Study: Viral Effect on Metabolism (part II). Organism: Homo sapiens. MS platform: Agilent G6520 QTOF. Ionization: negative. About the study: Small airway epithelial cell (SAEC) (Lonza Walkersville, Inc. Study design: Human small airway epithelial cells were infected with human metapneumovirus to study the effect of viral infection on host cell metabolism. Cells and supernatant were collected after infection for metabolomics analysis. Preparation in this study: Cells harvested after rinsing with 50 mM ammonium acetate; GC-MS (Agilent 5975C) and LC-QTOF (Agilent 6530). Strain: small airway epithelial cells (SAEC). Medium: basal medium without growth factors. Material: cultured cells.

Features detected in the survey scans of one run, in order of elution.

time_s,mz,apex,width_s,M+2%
959,365.231,1.8e3,7,-
959,445.285,1.5e3,30,-
959,195.035,1.3e3,19,-
959,270.938,1.2e3,9,-
960,304.060,1.7e3,13,-
960,269.042,1.2e3,8,-
961,475.300,1.8e3,44,-
961,463.036,1.8e3,12,-
962,463.291,2.4e3,67,-
962,253.069,2.3e3,23,-
962,275.104,1.7e3,24,-
962,156.952,1.5e3,23,-
962,485.018,1.2e3,10,-
963,365.227,2.1e3,17,-
963,460.307,1.4e3,75,-
963,517.282,1.3e3,46,-
964,489.287,2.1e3,29,-
965,461.288,2.5e3,206,-
965,495.273,1.4e3,69,-
965,180.992,1.2e3,5,-
966,469.255,1.2e3,72,-
966,282.098,1.2e3,17,-
967,228.930,1.4e3,16,-
968,423.274,1.5e3,99,-
969,583.347,1.5e3,9,-
970,323.028,1.7e3,12,-
971,475.295,1.4e3,14,-
972,269.045,1.3e3,10,-
973,368.036,2.1e3,12,-
979,369.002,1.6e3,11,-
979,308.940,1.4e3,11,-
980,226.994,3.0e3,14,-
981,242.967,2.0e3,13,-
981,168.029,1.2e3,14,-
984,297.203,1.8e3,40,-
985,263.038,1.5e3,61,-
988,196.995,1.4e3,7,-
988,265.145,1.2e3,8,-
989,588.074,1.4e3,13,-
990,258.922,1.9e3,191,-
990,583.344,1.7e3,40,-
991,489.282,1.7e3,10,-
992,604.068,2.4e3,11,-
992,180.994,1.3e3,27,-
994,232.921,2.2e3,20,-
994,364.239,1.5e3,10,-
994,230.990,1.3e3,8,-
995,365.229,2.2e3,7,-
996,156.950,1.9e3,33,-
996,271.016,1.2e3,27,-
997,475.292,1.6e3,6,-
997,265.148,1.5e3,13,-
998,419.272,1.3e3,14,-
1002,487.276,1.9e3,10,-
1002,134.973,1.7e3,112,-
1003,295.001,1.2e3,20,-
1005,78.960,1.6e3,22,-
1006,391.251,1.8e3,14,-
1006,531.271,1.5e3,23,-
1006,490.307,1.4e3,7,-
1008,475.301,1.9e3,11,-
1008,297.201,1.9e3,21,-
1009,249.019,2.6e3,6,-
1009,305.067,2.6e3,11,-
1009,365.235,1.7e3,7,-
1009,210.914,1.5e3,77,-
1009,215.036,1.4e3,77,-
1009,118.953,1.3e3,20,-
1010,181.008,2.5e3,11,-
1010,655.107,2.1e3,12,-
1010,205.052,1.4e3,20,-
1011,649.099,2.2e3,10,25
1011,317.059,1.7e3,10,-
1012,671.084,1.7e3,12,-
1013,132.998,1.8e3,61,-
1015,445.285,1.4e3,18,-
1016,489.286,2.1e3,45,-
1016,156.953,1.6e3,13,-
1019,253.072,2.2e3,54,-
1019,477.328,1.6e3,27,-
1020,318.146,1.2e3,50,-
1021,423.275,1.7e3,50,-
1021,417.267,1.6e3,19,-
1022,291.214,1.4e3,63,-
1023,365.235,1.8e3,12,-
1023,362.051,1.7e3,11,-
1023,275.106,1.5e3,24,-
1024,253.068,2.0e3,6,-
1025,249.022,2.7e3,19,-
1025,419.267,1.4e3,14,-
1026,485.262,1.2e3,30,-
1027,489.289,1.9e3,8,-
1027,430.247,1.7e3,82,-
1027,490.303,1.4e3,47,-
1027,477.328,1.2e3,12,-
1028,624.406,1.5e3,19,-
1028,499.281,1.3e3,54,-
1029,475.298,2.0e3,92,-
1029,418.253,1.4e3,55,-
1029,116.928,1.2e3,14,-
1032,365.227,2.5e3,22,-
1032,205.054,1.7e3,348,-
1032,495.274,1.5e3,45,-
1032,621.358,1.4e3,102,-
1032,262.076,1.3e3,38,-
1033,180.998,1.3e3,32,-
1034,269.043,1.5e3,101,-
1034,232.178,1.3e3,57,-
1035,608.380,1.2e3,15,-
1037,253.071,2.0e3,12,-
1037,419.272,1.5e3,33,-
1037,253.217,1.4e3,135,-
1038,423.281,1.8e3,7,-
1038,275.102,1.6e3,12,-
1039,391.250,2.0e3,242,-
1041,406.249,1.3e3,37,-
1041,325.019,1.3e3,11,-
1041,180.994,1.2e3,25,-
1041,515.285,1.2e3,14,-
1043,624.405,1.5e3,119,-
1043,565.321,1.2e3,82,-
1044,265.148,1.8e3,106,-
1045,253.068,2.2e3,15,-
1046,174.059,2.3e3,136,-
1046,609.354,1.6e3,98,-
1046,419.266,1.4e3,5,-
1047,445.283,1.2e3,19,-
1048,263.038,1.4e3,15,-
1048,499.279,1.3e3,14,-
1049,448.270,2.2e3,362,-
1049,432.263,1.8e3,10,-
1049,603.348,1.4e3,354,-
1049,445.289,1.4e3,16,-
1049,215.036,1.3e3,38,-
1050,253.072,1.9e3,11,-
1050,304.078,1.9e3,8,-
1051,423.273,1.8e3,9,-
1051,514.298,1.4e3,37,-
1051,262.077,1.2e3,11,-
1052,417.271,1.5e3,31,-
1052,621.362,1.3e3,11,-
1052,192.903,1.2e3,81,-
1053,196.995,2.5e3,63,-
1053,487.282,2.3e3,36,-
1053,381.183,1.5e3,152,-
1053,409.278,1.5e3,58,-
1055,249.022,2.6e3,50,-
1055,351.094,1.4e3,9,-
1055,262.074,1.4e3,32,-
1055,625.397,1.2e3,84,-
1056,176.930,1.6e3,153,-
1057,258.921,2.3e3,52,-
1057,186.993,1.6e3,10,-
1057,515.291,1.3e3,47,-
1059,489.281,2.4e3,70,-
1059,487.281,2.1e3,182,-
1060,423.281,1.7e3,14,-
1061,275.105,1.9e3,51,-
1061,291.103,1.2e3,9,-
1062,202.054,2.1e3,174,-
1062,499.275,1.2e3,10,-
1063,474.282,1.6e3,118,-
1064,275.017,4.2e3,11,-
1064,591.335,1.6e3,193,-
1065,419.265,1.4e3,7,-
1066,423.277,1.9e3,22,-
1066,220.888,1.4e3,41,-
1067,249.025,2.4e3,20,-
1067,422.087,1.9e3,11,-
1067,291.100,1.4e3,77,-
1067,469.255,1.3e3,55,-
1068,375.180,1.3e3,67,-
1069,261.127,1.2e3,98,-
1070,132.997,1.8e3,150,-
1070,514.297,1.4e3,43,-
1070,460.305,1.3e3,87,-
1070,301.235,1.3e3,135,-
1071,599.377,2.6e3,525,-
1073,742.067,1.7e3,11,-
1074,431.111,1.2e3,9,-
1075,134.035,2.0e3,9,-
1075,301.013,1.8e3,10,-
1075,234.993,1.6e3,11,-
1075,179.031,1.6e3,9,-
1075,565.319,1.3e3,19,-
1076,111.009,3.6e3,10,-
1076,219.021,2.5e3,11,-
1076,196.036,2.2e3,9,-
1076,213.001,1.6e3,9,-
1076,199.044,1.2e3,11,-
1078,601.007,2.8e3,11,-
1078,495.267,1.4e3,5,-
1078,241.217,1.3e3,24,-
1079,210.915,1.7e3,68,-
1079,406.247,1.4e3,61,-
1080,432.265,1.9e3,455,-
1081,253.069,2.3e3,92,-
1081,517.284,1.4e3,71,-
1081,402.995,1.3e3,11,-
1081,325.023,1.2e3,21,-
